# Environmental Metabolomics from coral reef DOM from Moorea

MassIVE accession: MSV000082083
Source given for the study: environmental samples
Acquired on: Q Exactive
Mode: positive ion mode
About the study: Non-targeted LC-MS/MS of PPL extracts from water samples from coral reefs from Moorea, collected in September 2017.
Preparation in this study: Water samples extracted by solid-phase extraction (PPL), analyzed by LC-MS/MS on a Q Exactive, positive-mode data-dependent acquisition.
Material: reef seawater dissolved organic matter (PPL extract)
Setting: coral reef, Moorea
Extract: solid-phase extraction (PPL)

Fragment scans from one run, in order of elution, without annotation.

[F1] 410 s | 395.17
ions = [(107.086, 36), (109.065, 33), (119.086, 32), (121.101, 31), (123.080, 37), (135.080, 33), (157.101, 33), (171.117, 38), (173.096, 34), (183.117, 31), (187.112, 31), (211.112, 33), (225.128, 31), (229.123, 36), (243.138, 33), (257.154, 32), (271.133, 44), (299.128, 44), (299.164, 36), (317.138, 43), (317.175, 39), (331.154, 43), (331.191, 31), (345.135, 33), (359.185, 40), (377.154, 51), (377.203, 39), (395.166, 100)]

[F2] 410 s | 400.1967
ions = [(111.044, 27), (174.953, 28), (199.112, 26), (217.122, 28), (227.107, 26), (241.123, 30), (259.133, 44), (273.114, 36), (273.147, 29), (277.144, 31), (287.128, 55), (287.164, 51), (291.123, 29), (291.159, 31), (301.144, 30), (305.138, 75), (315.160, 29), (319.154, 73), (323.149, 46), (333.133, 61), (333.171, 37), (337.165, 47), (347.149, 49), (347.186, 51), (351.144, 88), (365.159, 100), (365.197, 54), (383.170, 54)]

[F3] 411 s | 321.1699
ions = [(95.086, 17), (107.086, 17), (119.086, 19), (123.081, 62), (133.101, 18), (137.096, 44), (157.101, 20), (159.081, 18), (159.117, 22), (161.096, 28), (171.117, 19), (173.096, 20), (173.133, 27), (175.112, 19), (197.133, 19), (201.091, 23), (201.128, 42), (215.107, 21), (215.144, 28), (229.123, 19), (243.138, 51), (257.153, 36), (261.149, 43), (275.164, 26), (285.148, 67), (303.123, 16), (303.159, 73), (321.170, 100)]

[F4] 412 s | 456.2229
ions = [(107.086, 41), (241.123, 43), (273.148, 36), (283.133, 41), (297.148, 44), (301.144, 41), (315.122, 38), (315.159, 43), (319.153, 35), (325.143, 40), (329.138, 43), (333.133, 38), (343.154, 66), (347.149, 42), (357.170, 56), (361.165, 82), (371.148, 56), (375.140, 44), (375.182, 72), (379.176, 54), (389.159, 81), (393.144, 38), (393.198, 49), (403.173, 76), (407.173, 91), (421.187, 100), (439.202, 58), (447.347, 51)]

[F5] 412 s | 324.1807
ions = [(109.101, 8), (115.075, 9), (119.086, 4), (121.101, 21), (141.055, 4), (151.039, 7), (215.143, 6), (229.122, 5), (243.138, 13), (247.133, 5), (261.149, 69), (271.133, 5), (275.129, 4), (289.107, 5), (289.143, 15), (289.179, 6), (292.155, 10), (306.138, 5), (306.173, 6), (307.119, 5), (307.154, 100), (307.189, 7), (324.183, 19)]

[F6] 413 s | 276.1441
ions = [(87.044, 24), (155.070, 100), (173.081, 21), (183.101, 4), (241.107, 13), (248.127, 4), (259.117, 50), (276.144, 10)]

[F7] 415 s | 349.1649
ions = [(105.070, 17), (107.086, 21), (119.086, 18), (131.086, 17), (145.101, 18), (157.101, 19), (171.117, 20), (183.117, 19), (187.112, 22), (197.133, 17), (211.112, 17), (215.106, 19), (225.128, 21), (229.122, 18), (243.138, 24), (257.126, 30), (257.154, 18), (271.133, 29), (271.167, 17), (285.121, 22), (285.149, 32), (289.144, 19), (303.159, 33), (313.143, 22), (317.143, 17), (331.153, 50), (331.190, 33), (349.163, 100)]

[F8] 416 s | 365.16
ions = [(107.085, 26), (119.086, 31), (133.101, 27), (145.101, 30), (157.101, 26), (159.117, 28), (171.117, 37), (185.096, 27), (185.132, 26), (199.112, 31), (213.127, 27), (227.107, 33), (227.143, 25), (241.123, 39), (242.066, 48), (259.133, 35), (273.149, 28), (283.169, 25), (287.129, 34), (287.164, 28), (301.144, 25), (301.180, 37), (305.138, 25), (319.155, 32), (329.175, 37), (347.149, 32), (347.186, 49), (365.158, 100)]

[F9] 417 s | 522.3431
ions = [(91.054, 2), (93.070, 3), (109.065, 2), (110.097, 49), (416.316, 7), (434.327, 16), (486.323, 4), (504.332, 18), (522.343, 100)]

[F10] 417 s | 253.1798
ions = [(79.054, 7), (81.034, 7), (81.070, 5), (91.054, 7), (93.070, 6), (95.086, 9), (99.080, 28), (105.070, 9), (107.086, 5), (109.101, 6), (119.086, 16), (123.080, 15), (133.101, 9), (137.096, 14), (141.091, 6), (147.080, 5), (151.076, 4), (175.148, 10), (177.127, 65), (179.143, 8), (193.159, 48), (203.143, 5), (221.154, 100), (235.133, 4), (253.179, 19)]

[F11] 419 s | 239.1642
ions = [(83.049, 18), (93.070, 15), (95.086, 26), (97.065, 20), (99.080, 19), (105.070, 19), (107.086, 22), (109.065, 15), (109.101, 14), (111.044, 15), (119.086, 38), (123.080, 25), (133.101, 34), (137.096, 23), (147.080, 19), (147.117, 17), (157.133, 16), (161.096, 32), (165.091, 21), (175.148, 15), (177.127, 24), (179.107, 49), (193.122, 26), (193.159, 74), (207.102, 26), (221.119, 26), (221.154, 80), (239.163, 100)]

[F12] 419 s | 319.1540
ions = [(119.085, 12), (121.101, 12), (131.086, 12), (135.080, 13), (145.101, 12), (147.080, 12), (149.096, 12), (157.101, 14), (159.081, 13), (159.117, 12), (171.117, 17), (173.096, 11), (181.101, 12), (185.133, 16), (195.118, 13), (199.112, 30), (213.128, 41), (227.143, 22), (241.122, 62), (255.138, 65), (257.153, 11), (259.092, 16), (259.136, 35), (273.148, 28), (283.133, 26), (301.144, 100), (301.179, 14), (319.154, 78)]

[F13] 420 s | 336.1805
ions = [(135.081, 4), (199.112, 10), (213.128, 12), (227.143, 5), (239.143, 7), (241.122, 29), (255.138, 39), (257.154, 5), (259.096, 9), (259.133, 16), (273.149, 9), (283.133, 15), (301.143, 100), (319.154, 89), (336.182, 10)]

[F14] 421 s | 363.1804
ions = [(93.070, 19), (107.086, 21), (109.065, 19), (119.086, 21), (121.101, 19), (133.101, 23), (145.101, 20), (157.101, 22), (161.096, 20), (171.116, 20), (173.096, 21), (183.117, 25), (225.128, 22), (239.145, 23), (240.131, 20), (243.138, 26), (257.154, 27), (267.138, 19), (271.168, 21), (281.154, 19), (285.148, 32), (299.164, 43), (317.138, 20), (317.175, 38), (327.159, 32), (345.170, 60), (345.208, 20), (363.180, 100)]

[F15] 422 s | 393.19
ions = [(95.085, 32), (105.070, 31), (107.085, 35), (109.065, 35), (119.085, 42), (133.101, 35), (135.080, 31), (145.101, 39), (157.102, 34), (159.117, 45), (161.096, 38), (171.117, 32), (227.143, 33), (241.122, 42), (255.139, 41), (269.154, 48), (287.165, 35), (297.149, 45), (301.143, 34), (311.164, 38), (315.159, 61), (329.175, 63), (333.170, 31), (343.155, 35), (347.186, 39), (357.171, 49), (375.181, 75), (393.191, 100)]

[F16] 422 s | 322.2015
ions = [(83.049, 5), (83.086, 3), (87.044, 10), (89.060, 8), (90.063, 3), (99.044, 5), (101.060, 4), (101.096, 5), (102.100, 3), (115.039, 3), (115.075, 19), (121.065, 13), (124.076, 7), (133.086, 4), (138.091, 3), (154.123, 4), (159.065, 14), (160.069, 11), (190.152, 3), (220.133, 5), (238.144, 3), (286.181, 5), (290.140, 3), (304.158, 3), (304.191, 28), (305.138, 4), (305.174, 3), (322.202, 100)]

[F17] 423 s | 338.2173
ions = [(83.086, 7), (87.044, 10), (89.060, 28), (99.044, 15), (101.096, 30), (115.039, 10), (117.091, 5), (133.086, 8), (145.122, 9), (151.097, 10), (159.065, 100), (189.149, 44), (207.159, 23)]

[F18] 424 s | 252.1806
ions = [(103.075, 7), (117.055, 100), (179.091, 12), (235.154, 10)]

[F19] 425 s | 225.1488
ions = [(81.070, 6), (85.065, 8), (93.070, 5), (95.086, 9), (99.044, 6), (105.070, 6), (107.086, 13), (109.101, 100), (113.060, 6), (119.086, 7), (121.101, 18), (123.080, 4), (127.112, 5), (131.086, 7), (137.096, 4), (139.112, 4), (145.101, 4), (147.117, 20), (149.096, 29), (161.133, 7), (165.091, 8), (165.128, 12), (167.107, 4), (171.117, 5), (189.128, 16), (207.138, 19), (225.149, 33)]

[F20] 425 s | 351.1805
ions = [(101.060, 42), (107.086, 9), (119.086, 10), (121.102, 9), (123.081, 9), (133.101, 10), (145.101, 12), (157.101, 12), (159.117, 12), (161.096, 11), (171.117, 12), (173.096, 10), (185.133, 12), (187.112, 10), (199.112, 12), (227.143, 10), (231.137, 9), (245.154, 12), (259.135, 9), (273.148, 13), (277.144, 10), (287.164, 18), (291.123, 9), (305.174, 13), (315.159, 15), (319.153, 16), (333.169, 25), (351.179, 100)]

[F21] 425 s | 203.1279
ions = [(79.054, 9), (81.070, 8), (83.086, 21), (91.054, 5), (93.070, 11), (97.101, 79), (107.086, 30), (117.070, 4), (119.086, 4), (125.096, 100), (129.070, 4), (131.086, 4), (135.081, 20), (143.085, 8), (147.117, 4), (153.091, 14), (157.101, 17), (157.122, 6), (159.117, 4), (161.096, 8), (171.102, 5), (175.076, 7), (175.112, 8), (185.097, 7), (203.126, 24)]

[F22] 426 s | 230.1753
ions = [(107.086, 10), (125.096, 9), (135.080, 8), (153.091, 13), (170.154, 32), (198.149, 100)]

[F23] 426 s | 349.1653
ions = [(107.085, 21), (109.065, 18), (145.101, 20), (157.101, 20), (159.117, 17), (161.096, 16), (171.117, 15), (173.097, 18), (183.117, 16), (197.133, 16), (201.127, 15), (211.112, 17), (215.107, 19), (225.127, 15), (229.122, 16), (243.138, 27), (257.153, 25), (271.133, 25), (285.149, 31), (285.185, 18), (289.144, 20), (303.159, 32), (313.143, 19), (313.180, 21), (317.145, 26), (331.154, 39), (331.191, 27), (349.165, 100)]

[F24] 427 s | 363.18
ions = [(107.086, 21), (119.086, 23), (121.101, 20), (135.080, 17), (145.101, 17), (157.101, 23), (171.117, 18), (173.096, 19), (183.117, 20), (197.133, 17), (211.149, 18), (215.107, 20), (225.129, 17), (229.122, 17), (239.144, 20), (257.154, 26), (267.138, 20), (271.133, 20), (271.168, 21), (281.154, 21), (285.148, 27), (299.164, 37), (303.159, 20), (317.175, 35), (327.160, 27), (331.155, 18), (345.170, 63), (363.180, 100)]

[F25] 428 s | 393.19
ions = [(93.070, 36), (107.086, 33), (109.065, 30), (119.086, 36), (121.065, 31), (123.080, 30), (133.101, 33), (135.081, 30), (145.102, 34), (157.101, 33), (171.116, 30), (173.095, 35), (185.133, 32), (241.123, 30), (255.138, 39), (269.153, 31), (273.148, 30), (283.133, 36), (297.148, 38), (301.143, 33), (311.164, 32), (315.158, 61), (329.175, 51), (343.155, 39), (347.186, 33), (357.168, 36), (375.180, 66), (393.190, 100)]

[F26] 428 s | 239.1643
ions = [(79.054, 14), (81.034, 6), (81.070, 7), (91.054, 6), (93.070, 8), (95.085, 26), (97.065, 31), (99.080, 17), (105.033, 6), (105.070, 8), (109.101, 14), (113.060, 23), (119.085, 19), (123.080, 11), (125.060, 16), (127.112, 14), (133.101, 9), (137.096, 24), (155.107, 27), (161.132, 11), (175.148, 15), (177.127, 15), (179.143, 7), (193.159, 100), (197.153, 6), (203.143, 6), (221.154, 80), (239.164, 51)]

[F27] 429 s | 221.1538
ions = [(79.054, 6), (81.070, 5), (93.070, 5), (95.086, 7), (105.070, 8), (109.101, 5), (119.086, 10), (123.080, 12), (125.060, 5), (133.101, 6), (137.096, 9), (151.075, 5), (161.133, 9), (175.148, 8), (177.127, 7), (193.159, 100), (203.143, 6), (221.154, 49)]

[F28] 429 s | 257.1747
ions = [(79.054, 22), (81.070, 4), (93.070, 5), (95.085, 15), (97.065, 22), (99.080, 20), (105.070, 5), (109.101, 9), (113.060, 17), (119.085, 12), (123.080, 8), (125.060, 11), (127.112, 11), (133.101, 5), (137.096, 12), (155.107, 17), (161.132, 8), (175.148, 20), (193.159, 100), (221.154, 66), (239.164, 26)]

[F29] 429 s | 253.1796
ions = [(81.070, 6), (85.101, 9), (93.070, 4), (95.086, 7), (97.028, 6), (99.080, 10), (101.060, 12), (105.070, 7), (109.065, 5), (109.101, 7), (113.096, 11), (119.086, 10), (123.080, 12), (125.060, 9), (129.055, 12), (133.101, 6), (137.096, 6), (139.075, 5), (147.081, 5), (151.075, 17), (161.133, 6), (175.148, 7), (177.127, 18), (179.143, 35), (193.159, 25), (203.143, 9), (221.154, 100), (253.178, 27)]

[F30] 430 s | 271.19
ions = [(81.070, 11), (85.101, 22), (95.086, 14), (97.065, 13), (99.080, 5), (101.060, 10), (105.070, 6), (109.101, 7), (111.044, 10), (113.060, 11), (113.096, 30), (119.086, 8), (123.080, 7), (125.060, 10), (127.112, 7), (129.055, 23), (133.101, 6), (137.096, 5), (151.075, 5), (155.107, 8), (161.133, 10), (175.148, 8), (179.143, 9), (193.159, 71), (203.143, 8), (221.154, 100), (239.164, 17), (253.180, 8)]
